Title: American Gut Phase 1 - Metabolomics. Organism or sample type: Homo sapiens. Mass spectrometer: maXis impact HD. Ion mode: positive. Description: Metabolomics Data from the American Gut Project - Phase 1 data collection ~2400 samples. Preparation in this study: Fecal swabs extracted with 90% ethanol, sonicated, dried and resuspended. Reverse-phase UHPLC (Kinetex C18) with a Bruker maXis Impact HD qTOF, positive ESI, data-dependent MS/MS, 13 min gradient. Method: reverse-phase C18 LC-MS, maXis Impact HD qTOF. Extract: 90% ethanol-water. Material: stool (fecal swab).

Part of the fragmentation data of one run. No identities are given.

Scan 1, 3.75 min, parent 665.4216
{133.0837, 100}
{665.4164, 52}
{177.1097, 46}
{89.0581, 39}
{659.3822, 29}
{656.8994, 23}
{87.0440, 20}
{144.0783, 19}
{657.4045, 17}
{103.0348, 14}
{467.3503, 14}
{660.3928, 14}
{494.2984, 13}
{362.7374, 13}

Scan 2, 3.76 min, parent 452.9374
{89.0579, 100}
{133.0845, 68}
{177.1100, 66}
{144.0770, 26}
{80.0526, 26}
{188.1018, 23}
{166.0860, 22}
{155.0971, 14}
{175.0954, 11}
{243.1546, 11}
{164.1057, 10}
{142.0931, 10}
{146.0940, 8}
{195.1161, 8}

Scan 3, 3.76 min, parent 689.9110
{689.9165, 100}
{687.4340, 55}
{687.9382, 33}
{133.0832, 31}
{678.9315, 24}
{679.4196, 23}
{89.0583, 22}
{681.4008, 17}
{177.1104, 17}
{681.9150, 10}
{144.0764, 9}
{243.1543, 8}
{87.0421, 8}
{679.9395, 7}

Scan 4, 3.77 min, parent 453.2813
{133.0848, 100}
{177.1117, 77}
{89.0576, 67}
{102.0669, 32}
{166.0900, 24}
{188.1025, 20}
{155.0966, 15}
{265.1647, 13}
{437.2287, 12}
{124.0799, 11}
{146.0927, 11}
{144.0728, 10}
{431.2657, 9}
{210.1160, 9}

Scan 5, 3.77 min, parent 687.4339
{133.0870, 100}
{687.4310, 69}
{89.0589, 66}
{678.9196, 59}
{177.1133, 34}
{681.3992, 15}
{254.1473, 11}
{232.1372, 11}
{103.0361, 10}
{685.8591, 9}
{408.2215, 9}
{685.3599, 9}
{124.0772, 8}
{685.9203, 8}

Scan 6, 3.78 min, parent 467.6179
{89.0578, 100}
{133.0852, 80}
{177.1118, 61}
{144.0764, 39}
{221.1340, 26}
{215.1239, 25}
{199.1225, 23}
{210.1157, 22}
{155.0949, 21}
{166.0888, 18}
{188.1023, 18}
{146.0938, 17}
{276.1563, 15}
{453.2716, 14}

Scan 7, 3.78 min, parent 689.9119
{133.0853, 100}
{689.9160, 94}
{177.1107, 87}
{89.0568, 60}
{678.9210, 54}
{687.4329, 43}
{679.4275, 33}
{221.1368, 32}
{687.9331, 27}
{87.0415, 21}
{131.0691, 21}
{243.1472, 21}
{102.0666, 19}
{232.1292, 18}

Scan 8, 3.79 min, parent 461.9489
{89.0585, 100}
{133.0850, 93}
{177.1099, 53}
{124.0794, 33}
{221.1395, 24}
{155.0972, 23}
{199.1227, 22}
{102.0653, 21}
{134.0855, 18}
{80.0529, 16}
{87.0414, 15}
{146.0977, 15}
{168.1048, 11}
{111.0746, 10}

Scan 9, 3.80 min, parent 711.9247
{89.0574, 100}
{711.9260, 99}
{133.0833, 62}
{177.1114, 57}
{709.9412, 55}
{144.0768, 44}
{709.4625, 32}
{700.9366, 25}
{254.1468, 21}
{193.0493, 20}
{569.3377, 19}
{142.0867, 17}
{155.1012, 16}
{703.4095, 16}

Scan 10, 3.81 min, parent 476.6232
{89.0583, 100}
{133.0844, 89}
{177.1120, 52}
{155.0959, 35}
{146.0913, 24}
{199.1238, 22}
{221.1378, 20}
{87.0427, 17}
{124.0805, 17}
{210.1135, 13}
{188.1016, 13}
{102.0647, 13}
{80.0526, 9}
{166.0899, 7}

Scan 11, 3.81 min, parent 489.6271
{133.0817, 100}
{89.0568, 70}
{177.1105, 58}
{166.0882, 37}
{144.0764, 35}
{124.0797, 31}
{199.1236, 27}
{188.1058, 20}
{210.1122, 18}
{146.0917, 13}
{155.0964, 12}
{283.1788, 12}
{276.1535, 11}
{221.1346, 11}

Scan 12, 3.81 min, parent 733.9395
{733.9370, 100}
{731.4606, 96}
{731.9701, 68}
{722.9525, 44}
{133.0825, 41}
{723.4521, 24}
{89.0574, 24}
{221.1353, 21}
{199.1253, 17}
{731.3901, 16}
{178.1145, 16}
{265.1511, 16}
{540.8151, 15}
{146.0921, 13}

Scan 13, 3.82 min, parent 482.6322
{133.0844, 100}
{89.0582, 88}
{177.1110, 49}
{155.0970, 32}
{221.1394, 28}
{124.0813, 27}
{243.1511, 24}
{210.1167, 22}
{146.0941, 21}
{80.0524, 20}
{102.0668, 15}
{232.1299, 15}
{166.0894, 15}
{188.1026, 14}

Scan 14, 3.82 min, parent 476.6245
{133.0853, 100}
{177.1113, 100}
{89.0582, 94}
{124.0783, 60}
{155.0983, 53}
{102.0654, 32}
{80.0537, 28}
{144.0754, 17}
{199.1209, 15}
{168.1055, 13}
{221.1366, 12}
{134.0885, 11}
{123.9983, 8}
{265.1717, 8}

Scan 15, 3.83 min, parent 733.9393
{733.9415, 100}
{133.0849, 77}
{177.1101, 51}
{89.0581, 41}
{731.9551, 32}
{731.4598, 24}
{265.1600, 22}
{221.1344, 22}
{243.1513, 18}
{723.4454, 17}
{725.9374, 17}
{175.0943, 15}
{732.4268, 14}
{199.1054, 14}

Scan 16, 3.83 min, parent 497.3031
{89.0582, 100}
{133.0842, 81}
{177.1104, 71}
{215.1251, 45}
{146.0921, 33}
{221.1377, 32}
{166.0880, 32}
{102.0675, 23}
{155.0983, 21}
{144.0744, 20}
{199.1235, 19}
{210.1168, 19}
{87.0425, 17}
{124.0794, 16}

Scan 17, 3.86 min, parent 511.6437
{133.0846, 100}
{215.1254, 77}
{177.1101, 76}
{89.0580, 65}
{479.2851, 29}
{144.0751, 28}
{199.1245, 27}
{221.1400, 24}
{146.0919, 23}
{102.0649, 22}
{497.2957, 20}
{243.1540, 20}
{166.0900, 20}
{80.0525, 18}

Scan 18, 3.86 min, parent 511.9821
{89.0578, 100}
{133.0850, 90}
{177.1103, 58}
{215.1265, 49}
{155.1001, 29}
{166.0887, 26}
{124.0799, 23}
{102.0678, 21}
{221.1389, 20}
{479.2791, 19}
{199.1268, 17}
{188.1024, 17}
{497.2922, 16}
{144.0752, 16}

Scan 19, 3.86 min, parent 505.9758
{133.0838, 100}
{89.0581, 100}
{177.1121, 61}
{124.0798, 47}
{146.0923, 44}
{102.0666, 42}
{221.1357, 38}
{166.0907, 24}
{80.0525, 22}
{155.0988, 21}
{87.0425, 15}
{199.1259, 12}
{144.0836, 9}
{210.1205, 9}

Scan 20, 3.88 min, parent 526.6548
{133.0847, 100}
{89.0583, 60}
{177.1105, 39}
{221.1356, 27}
{215.1265, 18}
{166.0877, 18}
{144.0789, 15}
{124.0790, 12}
{131.0699, 10}
{199.1279, 9}
{309.1866, 9}
{102.0639, 8}
{232.1226, 8}
{520.9644, 7}

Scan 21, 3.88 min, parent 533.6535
{133.0846, 100}
{89.0577, 72}
{177.1117, 43}
{102.0662, 36}
{188.1036, 35}
{166.0874, 24}
{144.0746, 19}
{221.1358, 18}
{178.1147, 17}
{243.1458, 16}
{124.0779, 14}
{210.1158, 13}
{175.0890, 10}
{254.1393, 10}

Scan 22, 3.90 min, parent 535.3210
{133.0840, 100}
{89.0583, 77}
{177.1110, 64}
{155.0968, 31}
{199.1256, 26}
{80.0542, 24}
{146.0932, 21}
{221.1359, 17}
{188.1014, 16}
{533.2576, 15}
{166.0890, 15}
{131.0676, 14}
{265.1606, 13}
{87.0417, 13}

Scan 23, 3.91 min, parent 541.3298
{215.1263, 100}
{89.0584, 99}
{133.0845, 94}
{177.1099, 70}
{221.1376, 47}
{166.0881, 38}
{80.0532, 32}
{188.1013, 29}
{210.1163, 24}
{87.0420, 21}
{102.0665, 20}
{199.1238, 20}
{155.0973, 17}
{243.1468, 16}

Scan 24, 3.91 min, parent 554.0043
{133.0845, 100}
{89.0574, 91}
{177.1105, 51}
{215.1254, 32}
{221.1371, 29}
{254.1446, 29}
{210.1144, 27}
{144.0774, 22}
{102.0690, 20}
{155.0959, 18}
{322.1982, 18}
{375.7125, 16}
{134.0879, 15}
{188.1012, 15}

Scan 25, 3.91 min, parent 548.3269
{89.0582, 100}
{133.0840, 71}
{177.1114, 71}
{155.0964, 42}
{199.1242, 36}
{102.0656, 31}
{243.1509, 30}
{221.1396, 24}
{87.0424, 22}
{188.1004, 18}
{80.0543, 15}
{124.0766, 15}
{146.0928, 14}
{232.1302, 13}

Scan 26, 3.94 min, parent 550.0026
{133.0836, 100}
{89.0585, 76}
{177.1127, 54}
{155.0971, 19}
{124.0805, 19}
{146.0938, 16}
{80.0523, 15}
{221.1360, 14}
{199.1230, 12}
{283.1751, 12}
{166.0903, 11}
{102.0648, 10}
{298.1709, 9}
{547.3041, 9}

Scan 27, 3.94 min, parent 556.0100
{89.0580, 100}
{133.0830, 88}
{215.1272, 53}
{177.1125, 50}
{210.1170, 30}
{166.0865, 29}
{87.0411, 28}
{155.0968, 26}
{232.1310, 23}
{235.7895, 21}
{144.0752, 20}
{199.1251, 18}
{103.0371, 17}
{265.1626, 14}

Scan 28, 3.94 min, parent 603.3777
{215.1274, 100}
{585.3469, 21}
{603.3760, 20}
{133.0843, 18}
{567.3391, 17}
{259.1542, 12}
{216.1285, 10}
{568.3541, 10}
{304.1890, 8}
{303.1769, 7}
{197.1169, 6}
{347.2087, 6}
{217.1317, 5}
{419.2253, 5}

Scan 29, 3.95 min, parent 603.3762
{215.1272, 100}
{603.3776, 37}
{585.3445, 23}
{89.0579, 21}
{259.1549, 19}
{216.1287, 18}
{567.3331, 18}
{303.1769, 15}
{601.3317, 15}
{601.6654, 14}
{133.0826, 14}
{568.3455, 11}
{125.0939, 7}
{197.1174, 7}

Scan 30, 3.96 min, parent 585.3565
{133.0836, 100}
{215.1268, 63}
{210.1138, 46}
{89.0577, 45}
{177.1111, 39}
{155.0993, 29}
{166.0901, 25}
{243.1513, 24}
{232.1232, 22}
{265.1656, 18}
{567.3369, 18}
{87.0402, 17}
{146.0989, 17}
{102.0642, 17}

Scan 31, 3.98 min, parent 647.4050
{215.1250, 100}
{259.1516, 18}
{89.0574, 14}
{629.3760, 11}
{303.1821, 11}
{611.3687, 9}
{647.4011, 8}
{133.0841, 8}
{216.1244, 5}
{87.0445, 5}
{177.1106, 4}
{612.3621, 4}
{630.3942, 3}
{215.0978, 3}

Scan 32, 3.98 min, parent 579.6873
{133.0856, 100}
{89.0571, 78}
{146.0928, 41}
{177.1114, 35}
{102.0671, 32}
{87.0431, 32}
{124.0813, 29}
{232.1291, 24}
{155.0983, 21}
{222.1427, 19}
{80.0523, 19}
{243.1539, 17}
{221.1409, 16}
{210.1125, 15}

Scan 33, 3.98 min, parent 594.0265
{133.0845, 100}
{89.0582, 73}
{177.1115, 57}
{87.0423, 25}
{221.1349, 18}
{155.0727, 16}
{243.1522, 15}
{164.1069, 15}
{155.0948, 14}
{168.1070, 13}
{124.0801, 13}
{102.0660, 12}
{188.1025, 12}
{591.3111, 12}

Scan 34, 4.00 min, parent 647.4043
{215.1275, 100}
{259.1541, 24}
{647.4060, 23}
{629.3731, 12}
{216.1310, 11}
{303.1817, 9}
{347.2046, 8}
{241.1435, 8}
{133.0838, 8}
{285.1568, 6}
{177.1082, 6}
{611.3779, 6}
{213.1563, 5}
{391.2343, 5}

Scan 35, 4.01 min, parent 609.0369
{89.0584, 100}
{133.0834, 91}
{177.1098, 83}
{146.0934, 35}
{221.1363, 34}
{155.0987, 27}
{199.1233, 26}
{188.1014, 23}
{102.0652, 22}
{124.0803, 22}
{265.1692, 21}
{156.0990, 19}
{80.0524, 16}
{243.1508, 15}

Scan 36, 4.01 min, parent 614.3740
{89.0575, 100}
{133.0846, 83}
{221.1384, 34}
{166.0884, 30}
{232.1298, 25}
{614.3783, 25}
{298.1718, 22}
{87.0416, 20}
{190.1192, 20}
{292.3021, 20}
{199.1279, 19}
{261.1367, 18}
{177.1061, 18}
{243.1535, 17}

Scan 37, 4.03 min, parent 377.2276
{377.2259, 100}
{261.1751, 16}
{189.1044, 8}
{185.1118, 7}
{366.9945, 6}
{148.1203, 5}
{325.0318, 5}
{161.1315, 5}
{171.0997, 5}
{262.1162, 5}
{211.1347, 5}
{338.9294, 5}
{375.1789, 5}
{279.1131, 4}

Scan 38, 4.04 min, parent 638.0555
{133.0822, 100}
{177.1108, 88}
{89.0571, 32}
{199.1269, 31}
{316.8582, 19}
{155.0966, 18}
{144.0743, 17}
{146.0910, 17}
{124.0797, 17}
{221.1413, 16}
{134.0880, 14}
{353.2115, 14}
{629.0655, 14}
{131.0671, 13}

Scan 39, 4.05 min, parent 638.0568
{133.0856, 100}
{89.0580, 61}
{177.1106, 50}
{155.0982, 41}
{199.1237, 19}
{87.0414, 19}
{103.0374, 18}
{102.0669, 17}
{398.2667, 15}
{351.8755, 15}
{117.0900, 14}
{208.1372, 13}
{221.1398, 13}
{210.1149, 13}

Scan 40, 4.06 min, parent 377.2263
{377.2314, 100}
{261.1778, 22}
{361.2010, 13}
{283.1214, 11}
{152.0609, 10}
{367.8565, 8}
{296.2260, 8}
{190.0565, 7}
{205.0171, 7}
{271.1310, 7}
{239.1635, 6}
{211.1293, 6}
{307.1168, 6}
{355.0974, 6}

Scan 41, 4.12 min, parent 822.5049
{215.1261, 100}
{822.5117, 66}
{303.1867, 21}
{347.2001, 17}
{391.2324, 15}
{260.1606, 15}
{133.0854, 13}
{806.4907, 11}
{746.8636, 10}
{815.2263, 10}
{820.4954, 10}
{251.1202, 10}
{674.8619, 9}
{819.3882, 9}

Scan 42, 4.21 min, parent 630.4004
{199.1321, 100}
{630.4097, 40}
{133.0840, 37}
{89.0569, 33}
{243.1545, 21}
{200.1319, 21}
{595.3790, 20}
{228.7888, 17}
{175.0958, 16}
{124.0783, 14}
{336.9377, 14}
{577.2912, 14}
{207.7919, 13}
{199.0889, 12}

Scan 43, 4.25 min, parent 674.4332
{199.1303, 100}
{674.4366, 77}
{133.0823, 64}
{87.0409, 21}
{611.9672, 17}
{89.0571, 15}
{155.1055, 15}
{639.4063, 15}
{368.4436, 13}
{391.7196, 12}
{177.1124, 11}
{232.1278, 11}
{283.1715, 11}
{522.2284, 11}

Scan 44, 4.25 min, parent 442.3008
{143.1048, 100}
{425.2726, 13}
{440.3306, 11}
{89.0567, 8}
{133.0873, 8}
{161.0255, 6}
{231.1579, 6}
{145.0159, 6}
{158.9262, 6}
{413.1788, 5}
{440.2695, 5}
{144.1085, 5}
{193.0598, 5}
{339.1649, 4}

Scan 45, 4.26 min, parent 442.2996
{143.1047, 100}
{425.2719, 27}
{442.3001, 17}
{144.1090, 7}
{426.2719, 4}
{177.1098, 4}
{89.0618, 4}
{406.8442, 3}
{405.0291, 3}
{187.1418, 3}
{81.0686, 2}
{359.2379, 2}
{99.0807, 2}
{231.1518, 2}

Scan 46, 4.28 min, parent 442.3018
{143.1047, 100}
{442.2961, 46}
{425.2716, 38}
{413.7410, 7}
{396.9191, 5}
{261.1035, 4}
{226.9418, 4}
{381.1763, 4}
{401.1254, 4}
{424.0488, 4}
{131.0470, 3}
{213.0387, 3}
{144.1110, 3}
{381.0260, 3}

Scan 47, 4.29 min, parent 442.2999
{143.1053, 100}
{425.2698, 21}
{442.3018, 20}
{144.1081, 10}
{421.0028, 6}
{191.1274, 6}
{89.0562, 5}
{413.9366, 5}
{285.0887, 5}
{118.9212, 4}
{298.0749, 4}
{351.0574, 4}
{183.1389, 4}
{227.9646, 4}

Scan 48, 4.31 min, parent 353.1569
{353.1552, 100}
{235.1333, 18}
{293.1306, 15}
{233.1125, 13}
{175.1095, 9}
{172.1461, 9}
{117.0728, 7}
{252.9628, 7}
{195.1204, 7}
{151.1035, 6}
{167.0649, 6}
{84.0791, 6}
{131.0867, 6}
{210.1509, 6}

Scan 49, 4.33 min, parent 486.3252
{143.1052, 100}
{469.2998, 27}
{144.1109, 14}
{470.3108, 6}
{471.3037, 5}
{177.1122, 5}
{472.2420, 4}
{210.1081, 3}
{124.0800, 3}
{413.2165, 3}
{189.0810, 3}
{143.0842, 3}
{276.1847, 3}
{123.0895, 3}

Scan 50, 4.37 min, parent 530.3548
{143.1055, 100}
{530.3564, 53}
{513.3258, 35}
{133.0838, 23}
{144.1073, 10}
{89.0577, 9}
{177.1122, 8}
{187.1251, 7}
{514.3314, 5}
{515.3333, 5}
{528.2982, 5}
{527.1976, 4}
{137.0623, 4}
{271.1579, 4}

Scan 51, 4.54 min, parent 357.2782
{357.2750, 100}
{355.2031, 17}
{147.1140, 16}
{95.0807, 15}
{339.2680, 14}
{203.1819, 13}
{229.1950, 13}
{93.0688, 13}
{123.1186, 12}
{149.1292, 12}
{215.1757, 11}
{161.1318, 11}
{340.2706, 11}
{175.1435, 10}

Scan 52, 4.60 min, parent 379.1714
{379.1748, 100}
{361.2818, 15}
{301.1591, 13}
{175.0729, 12}
{113.9777, 10}
{325.2520, 10}
{175.1127, 9}
{355.7583, 9}
{93.0734, 9}
{267.1161, 8}
{181.1545, 7}
{362.2961, 7}
{302.1613, 7}
{344.9425, 7}

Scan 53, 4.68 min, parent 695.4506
{359.2178, 100}
{360.2198, 48}
{212.1279, 15}
{133.0889, 13}
{89.0594, 11}
{234.0252, 7}
{341.1611, 7}
{693.1559, 7}
{650.0488, 7}
{693.3785, 6}
{397.0514, 6}
{677.2563, 5}
{135.0831, 5}
{257.2107, 5}

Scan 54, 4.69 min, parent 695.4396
{359.2188, 100}
{360.2251, 31}
{133.0844, 26}
{145.1016, 15}
{359.1267, 9}
{693.4719, 9}
{693.3804, 8}
{396.1472, 7}
{483.2506, 7}
{679.4279, 7}
{157.0830, 7}
{195.1182, 7}
{298.0371, 7}
{616.3033, 7}

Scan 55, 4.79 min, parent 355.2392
{191.0600, 100}
{301.9469, 97}
{175.1054, 93}
{345.2272, 93}
{296.1471, 83}
{307.8971, 83}
{236.1667, 77}
{314.0590, 77}
{136.0752, 73}
{147.0766, 73}
{200.0110, 73}
{337.1770, 73}
{159.1137, 63}
{353.1677, 63}

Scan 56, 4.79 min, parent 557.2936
{557.2909, 100}
{175.1357, 19}
{174.0567, 9}
{134.0874, 8}
{189.1641, 8}
{117.0878, 8}
{555.2585, 8}
{225.1848, 8}
{235.1217, 8}
{378.1334, 8}
{193.1504, 7}
{324.1779, 7}
{233.1828, 7}
{368.2828, 7}

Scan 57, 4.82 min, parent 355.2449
{355.2422, 100}
{299.1842, 5}
{208.0879, 5}
{230.1411, 5}
{173.1292, 5}
{307.1836, 4}
{314.9974, 4}
{195.1283, 4}
{119.0464, 4}
{149.1299, 4}
{161.0954, 3}
{143.0831, 3}
{167.0502, 3}
{109.0568, 3}

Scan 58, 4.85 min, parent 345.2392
{343.2083, 100}
{345.2422, 70}
{285.1872, 9}
{286.1913, 8}
{269.1673, 7}
{94.8755, 6}
{343.1327, 6}
{180.0769, 6}
{342.7740, 5}
{130.0656, 5}
{178.0210, 5}
{188.0435, 5}
{257.0531, 5}
{163.1444, 4}

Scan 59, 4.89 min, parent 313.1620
{313.1623, 100}
{238.1141, 13}
{79.0513, 7}
{249.2146, 7}
{233.1074, 7}
{239.1668, 6}
{185.1170, 6}
{151.1079, 6}
{171.1343, 6}
{209.1174, 6}
{135.1229, 5}
{95.0826, 5}
{265.8520, 5}
{195.1419, 5}

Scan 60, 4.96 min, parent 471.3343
{171.1366, 100}
{453.3033, 14}
{172.1400, 12}
{454.3086, 4}
{133.0842, 4}
{471.3356, 4}
{469.2029, 3}
{89.0587, 3}
{177.1094, 2}
{147.1134, 2}
{303.2123, 1}

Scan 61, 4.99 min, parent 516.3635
{171.1364, 100}
{514.3573, 22}
{497.3317, 18}
{172.1397, 11}
{89.0579, 5}
{498.3330, 5}
{133.0845, 5}
{177.1116, 2}
{516.3624, 1}
{499.3347, 1}
{303.2162, 1}

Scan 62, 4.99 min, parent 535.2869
{535.2892, 100}
{533.2953, 20}
{353.2283, 7}
{267.2039, 6}
{221.1483, 4}
{290.1593, 4}
{254.1361, 4}
{145.1089, 3}
{195.1431, 3}
{397.2517, 3}
{127.0300, 3}
{213.1328, 3}
{517.3250, 3}
{343.0802, 3}

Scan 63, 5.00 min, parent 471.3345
{171.1365, 100}
{453.3044, 15}
{172.1402, 11}
{454.3099, 5}
{471.3344, 4}
{133.0832, 3}
{89.0581, 3}
{177.1101, 2}
{173.1438, 2}

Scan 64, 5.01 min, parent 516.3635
{171.1364, 100}
{514.3577, 21}
{497.3312, 18}
{172.1397, 11}
{133.0841, 4}
{498.3362, 4}
{89.0581, 4}
{177.1094, 2}
{516.3624, 1}
{499.3341, 1}
{303.2166, 1}

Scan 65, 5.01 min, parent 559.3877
{171.1364, 100}
{541.3580, 24}
{559.3881, 15}
{172.1397, 10}
{542.3604, 6}
{133.0842, 5}
{89.0582, 5}
{177.1109, 2}
{173.1423, 2}
{543.3636, 1}
{419.2262, 1}

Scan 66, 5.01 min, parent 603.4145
{171.1364, 100}
{585.3835, 14}
{603.4143, 13}
{172.1394, 10}
{89.0586, 6}
{133.0855, 5}
{586.3879, 4}
{177.1095, 2}
{463.2528, 2}
{303.2164, 1}
{215.1617, 1}
{127.1110, 1}
{173.1430, 1}

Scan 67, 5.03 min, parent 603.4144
{171.1365, 100}
{603.4151, 21}
{585.3843, 19}
{172.1395, 11}
{133.0846, 7}
{89.0586, 6}
{586.3900, 5}
{177.1102, 2}
{303.2165, 2}
{463.2539, 1}
{221.1344, 1}
{587.3894, 1}

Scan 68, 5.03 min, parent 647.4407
{171.1364, 100}
{647.4423, 14}
{172.1398, 10}
{629.4102, 8}
{133.0843, 7}
{89.0579, 6}
{177.1094, 3}
{630.4112, 2}
{507.2778, 2}
{631.4228, 1}

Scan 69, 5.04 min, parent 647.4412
{171.1368, 100}
{647.4421, 29}
{629.4111, 18}
{172.1397, 11}
{133.0848, 8}
{89.0581, 6}
{630.4171, 6}
{177.1096, 3}
{631.4155, 2}
{507.2763, 2}
{215.1615, 2}
{303.2154, 2}

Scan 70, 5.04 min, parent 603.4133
{171.1366, 100}
{603.4149, 15}
{585.3856, 13}
{172.1399, 11}
{133.0836, 7}
{89.0582, 6}
{586.3887, 5}
{303.2144, 2}
{177.1099, 2}
{215.1623, 2}
{173.1441, 1}
{221.1356, 1}

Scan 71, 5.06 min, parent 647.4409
{171.1364, 100}
{647.4419, 29}
{629.4119, 16}
{172.1399, 7}
{133.0850, 7}
{630.4143, 6}
{89.0584, 6}
{177.1095, 3}
{507.2775, 2}
{631.4136, 1}
{215.1622, 1}

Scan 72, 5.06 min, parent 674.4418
{171.1361, 100}
{172.1410, 10}
{133.0840, 8}
{89.0583, 7}
{177.1119, 5}
{674.4359, 3}
{303.2148, 3}
{215.1599, 2}
{221.1343, 2}
{127.1095, 1}
{87.0409, 1}
{347.2404, 1}
{117.0901, 1}

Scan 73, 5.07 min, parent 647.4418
{171.1369, 100}
{647.4425, 19}
{172.1402, 10}
{629.4095, 10}
{133.0831, 7}
{89.0578, 6}
{630.4152, 4}
{177.1104, 2}
{507.2725, 2}
{215.1597, 1}
{631.4166, 1}

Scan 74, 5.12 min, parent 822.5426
{171.1371, 100}
{822.5447, 68}
{133.0835, 14}
{89.0583, 6}
{172.1353, 5}
{215.1608, 4}
{621.8738, 4}
{701.4686, 3}
{644.3453, 3}
{683.3774, 3}
{109.1026, 2}
{582.2353, 2}
{805.5137, 2}
{199.1721, 2}

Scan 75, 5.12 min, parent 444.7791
{171.1364, 100}
{429.1199, 12}
{265.1715, 9}
{172.1389, 9}
{127.1109, 8}
{436.2715, 8}
{166.0883, 8}
{373.2152, 6}
{229.1463, 4}
{224.1141, 4}
{121.0976, 4}
{133.0868, 4}
{341.0632, 4}
{369.2772, 4}

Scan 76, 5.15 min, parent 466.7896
{171.1364, 100}
{407.2014, 29}
{347.1795, 15}
{109.0964, 14}
{409.1557, 13}
{409.2143, 13}
{133.0788, 12}
{319.2279, 10}
{458.7883, 10}
{145.0983, 9}
{449.0680, 9}
{231.1811, 9}
{373.1288, 9}
{93.0687, 9}

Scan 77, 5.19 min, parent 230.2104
{230.2089, 100}
{202.2133, 13}
{155.0814, 9}
{116.0664, 6}
{211.1231, 6}
{212.2080, 5}
{213.2030, 4}
{149.1291, 4}

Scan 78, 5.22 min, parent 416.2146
{119.0840, 100}
{120.0875, 19}
{135.0791, 17}
{416.2146, 8}
{107.0834, 6}
{115.0503, 3}
{119.0591, 3}
{136.0793, 3}
{79.0519, 3}
{279.1922, 3}
{281.1377, 3}
{185.1297, 2}
{282.1418, 2}
{117.0678, 2}

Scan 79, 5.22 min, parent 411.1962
{411.1940, 100}
{409.2201, 87}
{351.1844, 37}
{119.0831, 26}
{149.1308, 23}
{291.1579, 15}
{135.0798, 14}
{349.1932, 12}
{352.1704, 12}
{229.1557, 12}
{205.0760, 8}
{93.0693, 8}
{387.1500, 7}
{289.1648, 7}

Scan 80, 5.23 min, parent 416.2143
{119.0838, 100}
{135.0784, 12}
{120.0868, 10}
{416.2195, 3}
{133.0616, 3}
{281.1738, 2}
{221.1511, 2}
{161.1287, 2}
{409.1624, 2}
{105.0726, 2}
{171.1139, 2}
{341.2052, 1}
{121.0625, 1}
{414.2647, 1}

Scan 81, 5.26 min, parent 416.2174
{119.0837, 100}
{120.0888, 15}
{135.0777, 11}
{281.1357, 5}
{137.9612, 4}
{215.1693, 4}
{237.0930, 4}
{416.2166, 4}
{129.0565, 4}
{217.1966, 4}
{121.0987, 3}
{161.1313, 3}
{133.0677, 3}
{401.2906, 3}

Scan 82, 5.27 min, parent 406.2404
{149.1306, 100}
{329.1914, 46}
{150.1314, 12}
{269.1777, 11}
{81.0679, 11}
{209.1538, 11}
{107.0833, 9}
{93.0687, 6}
{79.0548, 6}
{121.0980, 6}
{289.1737, 5}
{167.1432, 5}
{330.1880, 4}
{349.2020, 4}

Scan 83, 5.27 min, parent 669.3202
{357.1493, 100}
{358.1491, 30}
{669.3158, 21}
{489.3388, 18}
{133.0842, 10}
{343.1271, 10}
{571.3434, 9}
{437.1425, 8}
{175.0999, 7}
{135.0191, 7}
{180.0287, 7}
{353.1902, 7}
{361.7239, 6}
{666.8187, 6}

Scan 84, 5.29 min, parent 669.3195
{357.1473, 100}
{358.1495, 17}
{669.3126, 11}
{359.1551, 11}
{375.1310, 10}
{571.3377, 9}
{230.1391, 8}
{573.3497, 8}
{485.2616, 7}
{131.0671, 7}
{75.0411, 6}
{375.1660, 6}
{490.3342, 6}
{648.3568, 6}

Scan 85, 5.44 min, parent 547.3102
{547.3054, 100}
{352.2150, 9}
{175.1517, 8}
{201.1695, 7}
{308.2430, 7}
{412.3376, 7}
{545.3382, 7}
{131.0817, 7}
{87.0433, 7}
{544.3508, 6}
{247.1660, 5}
{385.3013, 5}
{107.0839, 5}
{235.1322, 5}

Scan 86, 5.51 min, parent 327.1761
{327.1761, 100}
{91.0531, 11}
{171.0073, 9}
{249.1835, 9}
{95.0806, 8}
{160.0144, 8}
{131.0874, 7}
{325.1631, 7}
{107.0385, 7}
{218.0743, 7}
{92.0527, 6}
{95.0116, 6}
{223.0747, 6}
{89.0615, 6}

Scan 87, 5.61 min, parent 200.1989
{200.1986, 100}
{102.0901, 4}
{158.9624, 4}
{128.0536, 3}
{88.0727, 3}
{128.1042, 3}
{155.1439, 2}
{81.0663, 2}

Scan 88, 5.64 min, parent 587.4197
{199.1677, 100}
{569.3892, 20}
{587.4194, 16}
{200.1719, 12}
{570.3923, 7}
{133.0846, 5}
{89.0582, 4}
{177.1107, 3}
{584.2798, 1}
{331.2478, 1}
{201.1747, 1}

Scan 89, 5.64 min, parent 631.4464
{199.1675, 100}
{631.4460, 18}
{200.1714, 14}
{613.4146, 13}
{133.0839, 6}
{89.0584, 5}
{614.4200, 5}
{177.1104, 2}
{243.1935, 2}
{463.2531, 1}
{331.2473, 1}
{201.1740, 1}

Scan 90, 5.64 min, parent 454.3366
{199.1673, 100}
{437.3141, 18}
{200.1699, 15}
{454.3366, 8}
{438.3138, 5}
{171.1384, 3}
{89.0590, 2}
{133.0847, 1}
{201.1691, 1}
{437.2623, 1}

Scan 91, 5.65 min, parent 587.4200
{199.1678, 100}
{569.3898, 20}
{587.4182, 16}
{200.1715, 11}
{570.3940, 5}
{133.0844, 5}
{89.0580, 4}
{177.1103, 3}
{419.2245, 1}
{571.3920, 1}
{331.2460, 1}
{201.1732, 1}
